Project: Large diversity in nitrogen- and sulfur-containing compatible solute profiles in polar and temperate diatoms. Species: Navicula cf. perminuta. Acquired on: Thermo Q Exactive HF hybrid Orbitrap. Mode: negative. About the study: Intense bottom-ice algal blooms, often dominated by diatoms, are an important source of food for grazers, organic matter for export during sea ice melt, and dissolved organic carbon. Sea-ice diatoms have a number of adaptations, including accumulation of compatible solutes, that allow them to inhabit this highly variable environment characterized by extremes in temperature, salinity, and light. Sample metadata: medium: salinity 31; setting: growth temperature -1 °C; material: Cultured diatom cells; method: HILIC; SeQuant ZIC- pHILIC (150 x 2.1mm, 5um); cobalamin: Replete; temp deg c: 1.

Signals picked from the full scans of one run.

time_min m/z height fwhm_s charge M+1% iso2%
17.80 93.033 2.4e5 19 - - -
17.80 173.083 2.3e5 18 - - -
17.80 158.046 1.4e5 8 - - -
17.81 60.869 5.0e5 8 - - -
17.81 117.018 1.3e5 21 - - -
17.83 136.051 6.8e5 15 - - -
17.83 171.067 5.2e5 13 - - -
17.83 120.019 2.0e5 8 - - -
17.83 140.046 1.6e5 9 - - -
17.83 165.077 1.5e5 12 - - -
17.83 112.998 1.5e5 14 - - -
17.83 127.050 1.3e5 15 - - -
17.83 143.107 1.1e5 24 - - -
17.86 135.055 1.8e5 22 - - -
17.86 210.078 1.2e5 9 - - -
17.88 61.002 5.8e5 8 - - -
17.88 187.062 2.5e5 26 - - -
17.88 123.019 2.3e5 8 - - -
17.88 152.046 2.3e5 16 - - -
17.88 216.089 2.1e5 22 - - -
17.88 69.008 2.1e5 26 - - -
17.88 108.056 2.0e5 10 - - -
17.88 173.046 1.9e5 11 - - -
17.88 138.030 1.7e5 14 - - -
17.88 200.094 1.5e5 9 - - -
17.88 110.043 1.4e5 30 - - -
17.88 84.008 1.3e5 10 - - -
17.88 156.056 1.2e5 11 - - -
17.88 115.003 9.7e4 9 - - -
17.89 60.974 1.5e5 6 - - -
17.91 60.967 7.2e5 6 - - -
17.91 61.017 6.9e5 7 - - -
17.91 61.004 2.7e5 27 - - -
17.91 98.955 1.2e5 19 - - -
17.93 60.869 5.1e5 4 - - -
17.93 214.080 2.7e5 37 - - -
17.93 61.008 1.6e5 6 - - -
17.99 227.432 2.1e5 31 - - -
17.99 188.057 1.4e5 13 - - -
17.99 280.906 8.3e4 11 - - -
18.00 65.997 4.9e5 4 - - -
18.00 95.024 4.8e5 6 - - -
18.00 157.051 4.6e5 14 - - -
18.00 107.024 4.4e5 7 - - -
18.00 96.008 2.8e5 13 - - -
18.00 111.019 2.6e5 3 - - -
18.00 94.029 1.8e5 19 - - -
18.00 249.970 1.4e5 14 - - -
18.00 112.039 1.2e5 15 - - -
18.02 158.007 4.7e5 207 - - -
18.02 122.966 1.3e5 12 - - -
18.04 115.002 9.7e4 9 - - -
18.05 188.954 1.4e5 29 - - -
18.05 96.968 1.2e5 39 - - -
18.05 101.060 1.2e5 10 - - -
18.05 108.056 1.1e5 8 - - -
18.05 135.030 7.7e4 11 - - -
18.09 60.869 5.3e5 24 - - -
18.09 61.115 5.2e5 21 - - -
18.09 190.974 1.0e5 10 - - -
18.10 145.097 3.8e5 23 - - -
18.10 61.008 1.8e5 47 - - -
18.10 127.050 1.1e5 11 - - -
18.13 101.023 1.9e5 30 - - -
18.13 98.955 1.4e5 21 - - -
18.13 102.055 8.2e4 11 - - -
18.15 72.008 1.4e5 13 - - -
18.16 122.035 7.1e5 8 - - -
18.16 92.024 6.4e5 15 - - -
18.16 82.040 4.3e5 14 - - -
18.16 124.051 3.3e5 14 - - -
18.16 149.046 2.1e5 16 - - -
18.16 113.034 1.8e5 32 - - -
18.18 131.035 6.7e5 8 - - -
18.18 130.040 6.5e5 8 - - -
18.18 121.040 3.8e5 8 - - -
18.18 60.957 2.9e5 36 - - -
18.18 198.078 2.1e5 22 - - -
18.18 116.024 2.0e5 9 - - -
18.18 173.046 1.9e5 13 - - -
18.18 190.073 1.9e5 15 - - -
18.18 176.932 1.8e5 12 - - -
18.18 135.055 1.7e5 14 - - -
18.18 173.082 1.4e5 15 - - -
18.23 61.004 3.0e5 14 - - -
18.24 61.115 5.1e5 6 - - -
18.24 115.039 1.5e5 24 - - -
18.24 115.075 8.5e4 15 - - -
18.27 84.008 1.5e5 39 - - -
18.27 280.906 1.5e5 13 - - -
18.29 94.992 9.8e4 8 - - -
18.31 187.062 2.7e5 18 - - -
18.31 190.073 2.2e5 9 - - -
18.31 96.055 2.2e5 15 - - -
18.31 174.067 2.1e5 9 - - -
18.31 173.046 2.1e5 8 - - -
18.31 140.046 1.9e5 8 - - -
18.31 61.011 1.6e5 8 - - -
18.31 117.018 1.5e5 21 - - -
18.31 210.078 1.4e5 7 - - -
